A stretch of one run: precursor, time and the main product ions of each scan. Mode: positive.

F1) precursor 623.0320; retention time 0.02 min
623.031 <100> 540.006 <98> 477.990 <42> 558.016 <37> 475.990 <23> 393.969 <23> 455.989 <21> 415.973 <14> 331.952 <13> 541.008 <13> 413.980 <12> 351.958 <9> 289.938 <7> 457.981 <7>

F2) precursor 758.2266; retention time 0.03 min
299.060 <100> 359.028 <72> 239.095 <52> 167.053 <37> 300.066 <35> 225.045 <28> 415.039 <25> 429.088 <23> 301.062 <22> 167.028 <21> 240.095 <20> 355.067 <17> 341.019 <17> 360.024 <17>

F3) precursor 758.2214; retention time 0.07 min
299.062 <100> 239.093 <65> 359.028 <58> 167.057 <49> 355.072 <45> 300.058 <38> 225.046 <34> 360.032 <29> 415.037 <22> 344.979 <19> 301.050 <18> 361.024 <18> 429.083 <17> 416.028 <16>

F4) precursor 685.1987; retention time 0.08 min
622.034 <100> 359.027 <80> 355.070 <39> 225.044 <34> 360.022 <25> 239.099 <21> 341.008 <19> 429.082 <17> 430.076 <16> 167.056 <16> 299.048 <15> 300.061 <14> 623.027 <14> 361.023 <13>

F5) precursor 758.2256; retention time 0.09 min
299.060 <100> 239.098 <63> 359.029 <46> 225.043 <44> 167.058 <38> 300.060 <27> 355.069 <26> 415.040 <23> 360.028 <18> 299.008 <17> 149.048 <14> 429.085 <13> 344.972 <13> 285.011 <12>

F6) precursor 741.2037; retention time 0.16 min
299.062 <100> 359.032 <39> 167.058 <37> 225.041 <27> 300.055 <20> 239.093 <19> 415.034 <15> 344.985 <14> 147.068 <13> 360.030 <10> 301.073 <9> 622.047 <9> 358.991 <9> 355.091 <8>

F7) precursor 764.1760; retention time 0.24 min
226.950 <100> 242.923 <70> 764.176 <45> 200.947 <25> 430.917 <25> 158.962 <24> 216.930 <21> 106.950 <19> 362.926 <19> 301.058 <18> 288.911 <18> 285.983 <16> 174.939 <15> 446.884 <12>

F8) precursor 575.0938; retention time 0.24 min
226.952 <100> 158.965 <34> 169.987 <32> 242.926 <24> 174.937 <14> 237.974 <12> 362.926 <9> 106.958 <8> 227.955 <7> 281.996 <7> 232.895 <6> 305.955 <5> 165.987 <5> 164.034 <5>

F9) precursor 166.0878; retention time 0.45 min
120.084 <100> 103.056 <88> 121.086 <11> 104.060 <7> 121.049 <5> 95.064 <4> 149.084 <4> 154.046 <4> 115.053 <4>

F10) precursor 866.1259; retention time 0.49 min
245.102 <100> 644.015 <52> 246.104 <15> 645.012 <9> 245.054 <8> 643.923 <6> 263.109 <5> 354.036 <5> 247.086 <4> 687.887 <4>

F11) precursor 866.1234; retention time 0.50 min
245.100 <100> 644.013 <32> 246.103 <14> 644.991 <6> 246.076 <5> 293.071 <4> 175.012 <4> 171.068 <4> 646.005 <4> 721.052 <4> 219.049 <3>

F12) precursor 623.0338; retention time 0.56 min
540.007 <100> 623.033 <99> 477.991 <40> 558.015 <35> 475.995 <24> 393.966 <22> 455.986 <21> 415.973 <14> 331.953 <12> 413.977 <11> 541.005 <10> 351.959 <8> 457.980 <7> 289.944 <7>

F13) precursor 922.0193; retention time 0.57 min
922.016 <100> 789.984 <5> 467.048 <4> 291.061 <4>

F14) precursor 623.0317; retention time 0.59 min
623.032 <100> 540.007 <96> 477.990 <38> 558.013 <27> 393.970 <26> 475.994 <18> 455.988 <14> 331.954 <13> 415.971 <13> 413.976 <12> 541.013 <11> 351.958 <8> 457.978 <7> 289.942 <6>

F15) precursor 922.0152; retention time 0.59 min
922.012 <100> 466.929 <4> 555.008 <4>

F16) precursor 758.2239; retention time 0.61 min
299.060 <100> 167.059 <48> 359.022 <48> 239.094 <35> 225.045 <33> 300.061 <30> 281.053 <23> 355.077 <23> 355.049 <20> 301.061 <18> 360.027 <16> 344.974 <15> 503.115 <13> 240.086 <12>

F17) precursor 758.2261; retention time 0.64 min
299.063 <100> 167.055 <58> 359.029 <57> 355.070 <44> 239.094 <39> 300.061 <30> 225.044 <28> 415.033 <24> 360.029 <23> 429.081 <18> 301.060 <16> 240.092 <14> 147.066 <13> 361.035 <13>

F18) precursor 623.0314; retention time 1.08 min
540.005 <100> 623.031 <86> 477.989 <37> 558.016 <33> 475.993 <28> 393.969 <22> 455.985 <21> 415.972 <14> 413.976 <14> 541.006 <12> 331.951 <11> 351.957 <11> 289.939 <7> 457.981 <6>

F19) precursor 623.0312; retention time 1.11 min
623.032 <100> 540.005 <98> 477.989 <46> 558.016 <39> 393.968 <27> 455.988 <26> 475.995 <25> 413.979 <17> 415.971 <17> 331.952 <15> 541.008 <14> 351.955 <10> 457.981 <9> 289.943 <8>

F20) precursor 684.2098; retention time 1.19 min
622.034 <100> 359.022 <57> 621.974 <38> 239.096 <35> 285.013 <30> 429.090 <29> 225.041 <29> 299.059 <22> 623.031 <21> 355.073 <21> 360.034 <20> 167.054 <16> 300.067 <13> 356.061 <13>

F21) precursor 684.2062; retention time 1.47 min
622.031 <100> 359.032 <49> 239.096 <28> 299.059 <27> 355.058 <26> 623.049 <25> 285.013 <21> 225.040 <18> 430.090 <12> 167.058 <12> 299.008 <11> 360.024 <10> 267.006 <10> 429.072 <9>

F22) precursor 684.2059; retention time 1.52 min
622.034 <100> 359.032 <49> 239.096 <32> 225.034 <28> 623.026 <26> 299.059 <26> 355.069 <23> 361.018 <23> 167.057 <22> 285.005 <20> 429.083 <20> 360.022 <16> 223.061 <14> 356.051 <12>

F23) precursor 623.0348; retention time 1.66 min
623.033 <100> 540.007 <97> 477.988 <40> 558.015 <35> 475.993 <24> 455.985 <23> 393.972 <21> 413.979 <14> 415.976 <12> 541.007 <12> 331.951 <11> 351.966 <10> 457.985 <7> 333.949 <6>

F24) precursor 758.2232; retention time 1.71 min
299.061 <100> 359.031 <79> 167.056 <58> 239.096 <40> 355.065 <37> 360.028 <31> 361.027 <28> 300.060 <20> 240.094 <17> 221.089 <16> 301.052 <16> 225.039 <16> 429.082 <15> 281.051 <15>

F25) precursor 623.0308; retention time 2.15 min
623.033 <100> 540.006 <97> 477.987 <41> 558.017 <33> 393.970 <26> 455.986 <21> 475.992 <20> 541.014 <13> 331.953 <13> 413.973 <12> 415.967 <11> 289.942 <7> 457.985 <7> 351.962 <7>

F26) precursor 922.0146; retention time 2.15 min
922.020 <100> 281.028 <2> 789.986 <2> 805.397 <2> 832.864 <2>

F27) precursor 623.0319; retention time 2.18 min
540.006 <100> 623.030 <85> 558.014 <36> 477.990 <32> 393.969 <22> 475.994 <21> 455.984 <17> 541.007 <13> 331.953 <12> 415.972 <12> 413.974 <12> 351.959 <7> 457.984 <7> 289.947 <6>

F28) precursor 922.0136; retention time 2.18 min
922.015 <100> 790.020 <5> 789.980 <4> 290.029 <3> 301.114 <3>

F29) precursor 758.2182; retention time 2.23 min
299.064 <100> 359.025 <50> 167.056 <38> 239.094 <36> 355.069 <29> 415.041 <26> 301.067 <23> 225.036 <21> 240.091 <19> 429.085 <19> 344.979 <17> 360.021 <16> 416.043 <16> 430.079 <15>

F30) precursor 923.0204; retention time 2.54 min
301.072 <100> 302.077 <28> 923.023 <20> 300.995 <6> 741.047 <5> 679.000 <5> 677.972 <5> 277.037 <5> 303.075 <4> 523.223 <4> 799.175 <4> 304.096 <4> 279.094 <4> 301.135 <4>

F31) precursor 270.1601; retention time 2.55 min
270.159 <100> 268.134 <15> 227.104 <5> 133.970 <4> 242.051 <4> 259.100 <4> 168.067 <4>

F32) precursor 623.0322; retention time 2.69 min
540.005 <100> 623.033 <85> 477.987 <41> 558.014 <35> 393.969 <26> 475.996 <24> 455.988 <24> 413.976 <16> 415.971 <16> 541.004 <14> 331.954 <12> 351.962 <12> 289.943 <9> 457.984 <6>

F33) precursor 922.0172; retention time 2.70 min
922.019 <100> 301.073 <84> 302.072 <15> 789.972 <5> 302.041 <5> 226.027 <5> 643.982 <4> 300.992 <4> 303.076 <4> 668.184 <4> 300.941 <3> 643.923 <3> 320.145 <3> 477.132 <3>

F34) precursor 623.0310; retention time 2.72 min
540.008 <100> 623.033 <90> 558.016 <35> 477.987 <34> 393.968 <23> 475.994 <22> 455.987 <21> 413.977 <16> 415.969 <14> 331.955 <13> 541.009 <10> 289.946 <9> 351.960 <8> 291.938 <5>

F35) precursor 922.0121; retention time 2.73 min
922.012 <100> 301.074 <49> 302.089 <5> 605.537 <4> 573.896 <4> 565.044 <3> 300.989 <3> 579.466 <3> 250.056 <3> 689.004 <3> 399.122 <3> 589.100 <3>

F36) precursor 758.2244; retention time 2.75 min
299.058 <100> 167.056 <44> 239.093 <40> 359.030 <35> 360.037 <25> 225.046 <23> 301.056 <21> 429.085 <19> 415.036 <19> 281.051 <19> 355.064 <18> 344.973 <16> 429.053 <15> 303.013 <15>

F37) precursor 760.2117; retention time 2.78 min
299.061 <100> 225.043 <64> 167.057 <55> 359.024 <48> 300.066 <31> 416.030 <28> 355.061 <25> 239.098 <24> 344.971 <21> 140.074 <19> 361.035 <18> 360.015 <18> 399.133 <16> 415.014 <16>

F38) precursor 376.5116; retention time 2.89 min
243.086 <100> 244.092 <18> 357.122 <17> 347.123 <16> 285.098 <13> 149.008 <12> 241.079 <10> 172.087 <9> 200.090 <8> 285.069 <8> 226.086 <7> 272.070 <7> 339.103 <7> 241.105 <7>

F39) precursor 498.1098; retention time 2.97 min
197.080 <100> 277.037 <28> 198.090 <15> 196.074 <9> 169.083 <7> 175.120 <7> 126.025 <7> 181.091 <7> 216.119 <7> 234.081 <7> 456.068 <6> 243.116 <6> 422.160 <6> 206.116 <6>

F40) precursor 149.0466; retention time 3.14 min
133.016 <100> 134.016 <35> 120.978 <19> 115.007 <19> 106.983 <17> 149.046 <13> 135.012 <11> 116.004 <11> 119.995 <10>

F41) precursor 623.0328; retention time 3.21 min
540.004 <100> 623.031 <92> 477.991 <42> 558.018 <28> 475.993 <24> 393.972 <21> 455.987 <19> 415.971 <15> 413.978 <13> 331.955 <13> 541.011 <11> 289.945 <9> 351.958 <8> 290.930 <6>

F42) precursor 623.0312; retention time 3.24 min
540.006 <100> 623.032 <85> 477.988 <40> 558.018 <34> 475.995 <23> 455.986 <23> 393.971 <21> 413.977 <17> 415.973 <15> 541.012 <13> 331.954 <12> 351.961 <8> 289.945 <8> 457.976 <6>

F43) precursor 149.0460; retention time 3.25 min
133.016 <100>

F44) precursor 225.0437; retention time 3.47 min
225.043 <100> 207.033 <9> 209.013 <8> 190.997 <3> 208.037 <2> 167.063 <2> 169.038 <1> 190.972 <1> 185.053 <1> 210.011 <1> 134.057 <1> 142.010 <1> 199.076 <1> 131.005 <1>

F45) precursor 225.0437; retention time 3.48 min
225.044 <100> 207.032 <14> 209.013 <10> 191.004 <6> 169.037 <4> 208.032 <4> 210.006 <2> 192.986 <2> 214.982 <2> 213.002 <2> 149.026 <2> 167.063 <2> 191.983 <1> 210.982 <1>

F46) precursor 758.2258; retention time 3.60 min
184.071 <100> 299.063 <87> 167.058 <36> 359.022 <32> 355.071 <23> 239.084 <21> 225.044 <19> 281.050 <17> 429.092 <17> 300.055 <16> 415.038 <15> 357.066 <13> 301.060 <13> 360.011 <11>

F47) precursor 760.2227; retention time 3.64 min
184.073 <100> 299.059 <54> 239.095 <22> 359.026 <22> 167.057 <19> 225.039 <18> 300.057 <13> 415.031 <13> 355.070 <12> 241.094 <11> 360.029 <10> 344.975 <9> 301.062 <8> 503.095 <8>

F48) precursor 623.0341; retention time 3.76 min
623.032 <100> 540.006 <91> 477.987 <35> 558.014 <32> 455.988 <22> 393.970 <22> 475.992 <17> 415.969 <14> 413.975 <13> 331.954 <12> 541.011 <10> 351.958 <9> 289.944 <8> 287.949 <7>

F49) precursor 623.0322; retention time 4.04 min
540.005 <100> 623.031 <92> 477.988 <38> 558.017 <30> 475.993 <22> 393.971 <22> 455.987 <21> 413.973 <13> 415.973 <13> 331.953 <12> 541.005 <11> 351.960 <7> 289.946 <6> 457.979 <5>

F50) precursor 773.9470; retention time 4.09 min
462.265 <100> 480.276 <44> 463.269 <29> 498.286 <29> 337.252 <15> 481.279 <13> 516.297 <10> 499.290 <9> 464.267 <9> 338.254 <4> 482.277 <4> 517.300 <3> 319.241 <3> 500.288 <3>

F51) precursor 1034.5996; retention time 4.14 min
462.266 <100> 480.276 <54> 498.287 <34> 463.269 <32> 481.280 <17> 337.251 <13> 516.297 <13> 499.291 <11> 464.267 <9> 1031.594 <8> 1032.597 <5> 482.277 <5> 517.302 <4> 338.255 <4>

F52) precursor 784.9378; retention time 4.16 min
538.281 <100> 462.266 <97> 480.277 <39> 539.284 <30> 463.269 <27> 520.270 <21> 184.074 <21> 498.286 <20> 337.252 <19> 481.280 <13> 502.262 <10> 464.265 <10> 540.285 <8> 516.294 <7>

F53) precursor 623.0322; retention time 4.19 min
540.005 <100> 623.032 <92> 477.989 <38> 558.015 <33> 393.969 <23> 475.992 <22> 455.986 <19> 415.971 <15> 413.978 <15> 541.010 <14> 331.955 <13> 289.942 <8> 351.960 <7> 457.981 <6>

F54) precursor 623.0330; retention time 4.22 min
540.007 <100> 623.031 <91> 477.988 <40> 558.015 <34> 393.970 <24> 475.994 <22> 455.987 <20> 415.973 <15> 413.976 <15> 541.010 <13> 331.955 <12> 351.960 <10> 457.983 <8> 289.944 <7>

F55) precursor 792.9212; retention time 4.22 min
462.266 <100> 480.276 <40> 538.277 <27> 337.251 <25> 463.269 <20> 498.283 <20> 481.282 <15> 500.217 <8> 464.272 <8> 520.275 <8> 539.280 <8> 560.265 <7> 554.245 <6> 516.292 <6>

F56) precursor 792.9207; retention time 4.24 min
462.266 <100> 480.276 <53> 538.279 <33> 463.269 <30> 337.251 <20> 498.288 <18> 481.277 <12> 500.216 <12> 560.269 <9> 338.257 <8> 539.283 <8> 516.304 <8> 520.269 <7> 482.278 <6>

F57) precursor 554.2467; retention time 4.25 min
554.248 <100> 536.244 <8> 537.234 <5> 518.215 <4> 147.997 <2> 500.198 <2> 538.248 <2> 519.244 <2> 502.275 <2> 536.112 <2> 538.205 <2> 248.094 <2> 223.068 <1> 484.268 <1>

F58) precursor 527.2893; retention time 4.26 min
462.265 <100> 148.006 <60> 337.253 <58> 520.267 <46> 484.247 <43> 502.258 <34> 413.266 <32> 463.269 <31> 480.278 <26> 319.242 <20> 395.254 <18> 208.067 <16> 338.257 <16> 227.145 <14>

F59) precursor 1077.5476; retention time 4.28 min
462.266 <100> 480.277 <62> 498.289 <32> 463.266 <27> 481.281 <21> 337.251 <18> 516.300 <14> 464.268 <11> 499.293 <10> 538.282 <7> 560.264 <6> 482.280 <5> 338.258 <5> 517.304 <4>

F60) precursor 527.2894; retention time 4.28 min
462.268 <100> 337.254 <60> 520.271 <54> 484.245 <42> 148.005 <39> 463.271 <37> 502.257 <27> 395.256 <26> 208.068 <23> 480.275 <21> 413.263 <21> 319.241 <20> 320.249 <15> 521.271 <15>

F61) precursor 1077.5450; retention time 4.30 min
462.266 <100> 480.277 <54> 498.289 <32> 463.271 <29> 464.271 <16> 337.250 <16> 481.280 <15> 516.300 <14> 499.287 <9> 517.304 <6> 520.270 <6> 538.279 <5> 338.254 <5> 482.278 <5>

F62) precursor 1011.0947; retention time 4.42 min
464.281 <100> 522.286 <91> 482.291 <41> 523.290 <29> 465.285 <27> 500.304 <18> 483.294 <15> 498.285 <12> 480.277 <11> 462.267 <11> 999.610 <10> 524.288 <7> 466.276 <7> 516.297 <7>

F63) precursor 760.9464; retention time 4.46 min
464.282 <100> 522.286 <61> 465.285 <31> 486.265 <26> 504.275 <23> 523.290 <20> 184.075 <15> 482.294 <15> 466.285 <7> 487.262 <7> 524.288 <7> 505.274 <7> 462.264 <5> 500.305 <4>

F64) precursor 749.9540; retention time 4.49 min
464.281 <100> 465.284 <31> 482.292 <11> 466.284 <8> 483.294 <3> 339.267 <3> 201.165 <2> 500.306 <2> 467.285 <2> 208.065 <2> 126.022 <1> 288.126 <1> 484.292 <1> 215.179 <1>

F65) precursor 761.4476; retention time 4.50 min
464.281 <100> 522.286 <62> 486.264 <29> 465.284 <29> 504.276 <25> 523.288 <19> 482.293 <14> 184.075 <10> 466.282 <9> 487.267 <8> 505.280 <7> 524.289 <6> 462.269 <4> 483.297 <3>

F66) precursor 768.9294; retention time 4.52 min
464.282 <100> 465.284 <33> 522.286 <16> 466.285 <10> 502.233 <7> 504.273 <7> 482.296 <6> 523.291 <5> 486.258 <5> 483.302 <5> 339.270 <4> 208.066 <4> 201.164 <3> 302.145 <2>

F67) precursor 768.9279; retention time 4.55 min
464.282 <100> 465.290 <29> 522.286 <24> 482.292 <10> 504.275 <10> 466.289 <8> 502.228 <6> 201.164 <6> 486.261 <6> 339.265 <5> 523.286 <4> 354.168 <3> 544.267 <3> 483.294 <3>

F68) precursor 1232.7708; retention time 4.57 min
466.316 <100> 464.283 <96> 482.293 <75> 999.604 <46> 500.301 <43> 448.304 <37> 1000.614 <36> 430.294 <35> 465.285 <33> 467.320 <32> 965.613 <28> 412.288 <19> 966.624 <18> 483.293 <15>

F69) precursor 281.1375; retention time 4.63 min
266.996 <100> 149.027 <95> 161.132 <92> 265.021 <71> 154.067 <70> 268.986 <64> 108.094 <62> 105.076 <62> 247.011 <54> 107.090 <53> 241.106 <51> 121.087 <50> 109.102 <48> 139.148 <48>

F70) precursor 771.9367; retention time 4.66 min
464.280 <100> 522.287 <78> 465.284 <33> 504.276 <27> 486.260 <22> 523.289 <21> 502.229 <11> 466.271 <10> 524.280 <9> 505.268 <9> 487.268 <8> 482.295 <8> 544.256 <8> 201.167 <6>

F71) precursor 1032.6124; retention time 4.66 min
464.282 <100> 465.284 <30> 482.291 <16> 522.285 <13> 466.288 <9> 339.264 <6> 523.292 <5> 965.506 <5> 544.271 <5> 500.306 <5> 486.264 <5> 483.298 <5> 504.282 <4> 399.325 <4>

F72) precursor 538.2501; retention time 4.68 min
538.250 <100> 520.245 <17> 502.221 <9> 521.242 <5> 148.000 <4> 299.057 <4> 201.166 <3> 285.009 <3> 484.227 <3> 355.070 <2> 503.239 <2> 522.239 <2> 159.121 <2> 520.111 <2>

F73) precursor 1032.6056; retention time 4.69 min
464.282 <100> 465.287 <32> 482.291 <18> 522.286 <16> 466.285 <9> 483.300 <6> 544.268 <6> 504.274 <6> 523.288 <6> 417.330 <6> 500.295 <5> 399.323 <5> 486.269 <4> 965.500 <3>

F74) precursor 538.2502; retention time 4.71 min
538.250 <100> 520.238 <22> 502.229 <10> 521.241 <8> 522.246 <4> 503.235 <3> 225.047 <2> 381.316 <2> 486.244 <2> 475.328 <2> 147.994 <2> 521.183 <2> 457.321 <2> 201.162 <2>

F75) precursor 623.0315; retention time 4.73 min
540.006 <100> 623.033 <97> 477.989 <41> 558.014 <32> 455.987 <24> 475.995 <24> 393.971 <22> 415.970 <16> 413.975 <15> 541.008 <11> 331.954 <10> 351.960 <9> 289.946 <8> 457.981 <8>

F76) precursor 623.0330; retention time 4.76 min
540.005 <100> 623.032 <89> 477.989 <42> 558.018 <33> 393.971 <22> 475.994 <22> 455.988 <16> 415.973 <16> 541.010 <13> 413.974 <13> 331.952 <11> 351.963 <10> 457.982 <7> 289.942 <7>

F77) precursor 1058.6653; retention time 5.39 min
506.328 <100> 507.332 <34> 441.333 <11> 524.339 <11> 504.314 <9> 508.330 <9> 459.344 <8> 539.302 <4> 505.315 <3> 442.333 <3> 525.341 <3> 481.299 <3> 460.348 <2> 201.165 <2>

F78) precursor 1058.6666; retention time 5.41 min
506.329 <100> 507.332 <33> 441.333 <11> 504.311 <10> 524.341 <10> 459.342 <9> 508.330 <9> 539.298 <4> 442.334 <4> 505.314 <3> 460.349 <3> 481.295 <2> 525.340 <2> 381.315 <2>

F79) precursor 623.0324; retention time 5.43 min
540.006 <100> 623.031 <99> 477.990 <45> 558.013 <32> 393.972 <23> 475.996 <22> 455.986 <20> 413.978 <13> 415.969 <12> 331.954 <11> 541.014 <9> 351.959 <8> 457.985 <8> 478.982 <7>

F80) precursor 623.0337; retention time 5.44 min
540.007 <100> 623.031 <89> 477.990 <43> 558.016 <33> 393.969 <22> 475.993 <22> 455.989 <16> 415.970 <15> 413.978 <14> 541.004 <13> 331.952 <12> 351.963 <7> 289.943 <7> 478.994 <6>

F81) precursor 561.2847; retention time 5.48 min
142.940 <100> 148.005 <61> 528.309 <49> 561.284 <35> 526.296 <20> 506.323 <17> 201.167 <14> 381.316 <9> 507.332 <8> 215.182 <7> 441.326 <7> 175.150 <7> 126.025 <6> 546.314 <6>

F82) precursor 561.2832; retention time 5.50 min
142.940 <100> 148.006 <54> 561.289 <42> 528.309 <36> 526.303 <17> 506.324 <14> 441.338 <11> 175.152 <7> 201.168 <7> 250.111 <6> 126.025 <6> 215.187 <6> 529.312 <5> 381.315 <5>

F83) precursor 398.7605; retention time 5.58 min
337.205 <100> 338.206 <25> 163.016 <15> 331.213 <12> 339.210 <10> 396.305 <9> 319.193 <9> 355.223 <8> 184.072 <8> 360.218 <8> 255.214 <7> 181.030 <7> 235.208 <7> 383.295 <7>

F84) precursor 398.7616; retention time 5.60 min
337.203 <100> 338.203 <17> 339.255 <16> 319.194 <16> 331.217 <13> 355.214 <10> 253.217 <6> 163.018 <6> 111.116 <6> 181.028 <6> 125.003 <6> 145.106 <5> 340.254 <5> 144.106 <5>

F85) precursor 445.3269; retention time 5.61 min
337.207 <100> 163.016 <32> 200.165 <24> 125.002 <23> 173.100 <23> 202.102 <23> 443.265 <22> 107.089 <21> 221.226 <21> 265.190 <21> 119.088 <20>

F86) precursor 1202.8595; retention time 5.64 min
780.550 <100> 781.555 <47> 721.486 <16> 782.556 <15> 184.076 <15> 722.476 <6> 597.489 <5> 778.536 <3> 783.573 <3> 781.387 <3> 146.985 <3> 758.560 <3> 784.596 <2> 598.488 <2>

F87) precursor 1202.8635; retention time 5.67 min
780.549 <100> 781.549 <44> 184.074 <37> 780.472 <21> 721.481 <11> 146.985 <10> 597.490 <10> 781.429 <8> 722.477 <7> 782.570 <7> 782.507 <7> 758.613 <7> 722.443 <6> 758.582 <6>

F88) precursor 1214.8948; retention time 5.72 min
780.553 <100> 781.556 <44> 184.074 <17> 782.568 <17> 721.472 <12> 783.571 <8> 780.403 <7> 722.480 <6> 784.571 <6> 781.450 <5> 597.479 <5> 598.484 <4> 781.397 <3> 575.498 <3>

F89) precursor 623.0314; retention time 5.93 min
623.033 <100> 540.007 <89> 477.989 <34> 558.013 <31> 393.967 <27> 475.992 <25> 455.981 <23> 331.954 <18> 413.977 <15> 415.976 <14> 541.012 <11> 373.965 <8> 289.946 <8> 539.894 <7>

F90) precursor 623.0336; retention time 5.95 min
540.005 <100> 623.033 <83> 477.986 <42> 558.020 <36> 455.987 <23> 475.998 <21> 393.972 <19> 415.973 <18> 413.973 <16> 541.005 <15> 351.962 <13> 331.954 <10> 289.945 <8> 353.954 <7>

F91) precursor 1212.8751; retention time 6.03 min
780.552 <100> 781.556 <43> 184.074 <37> 782.559 <27> 721.479 <14> 784.584 <13> 783.572 <8> 597.486 <5> 722.485 <5> 146.982 <4> 785.589 <3> 598.495 <2> 778.536 <2> 723.482 <1>

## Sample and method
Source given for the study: animalia
Mass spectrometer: maXis
Preparation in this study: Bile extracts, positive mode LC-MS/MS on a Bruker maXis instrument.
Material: bile
Method: positive mode LC-MS/MS, maXis
Title: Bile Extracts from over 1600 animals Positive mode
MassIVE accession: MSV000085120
